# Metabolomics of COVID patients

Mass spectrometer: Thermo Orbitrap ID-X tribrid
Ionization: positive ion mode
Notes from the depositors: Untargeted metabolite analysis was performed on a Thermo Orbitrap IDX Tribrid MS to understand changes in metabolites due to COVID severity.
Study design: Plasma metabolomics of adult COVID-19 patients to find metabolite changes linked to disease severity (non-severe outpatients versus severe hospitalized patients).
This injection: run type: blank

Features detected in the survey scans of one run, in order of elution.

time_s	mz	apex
645	381.3362	3.5e5
645	485.3473	3.0e5
645	127.1118	2.4e5
645	362.2538	2.3e5
645	227.0401	2.1e5
645	214.2165	2.0e5
645	341.3049	1.9e5
645	137.0629	1.9e5
645	272.2585	1.9e5
645	239.1318	1.7e5
645	250.0863	1.8e6
645	403.3184	3.2e5
645	174.1277	2.7e5
645	328.2751	2.6e5
645	291.1265	1.8e5
645	235.1694	1.6e5
645	552.3589	1.6e5
645	463.3031	1.1e6
645	287.2069	4.0e5
645	271.1582	3.8e5
645	595.3816	3.0e5
645	367.2455	2.7e5
645	440.4098	2.6e5
645	362.2114	2.4e5
645	348.2380	2.2e5
645	321.1571	2.1e5
645	217.1588	1.9e5
645	405.2622	1.8e5
645	286.0809	1.5e5
645	427.3031	1.5e5
645	149.0962	1.5e5
646	419.2768	1.5e6
646	375.2506	9.8e5
646	331.2245	8.9e5
646	507.3293	7.8e5
646	289.1309	4.5e5
646	285.1375	4.4e5
646	227.1279	3.7e5
646	295.2092	2.3e5
646	205.0856	1.8e5
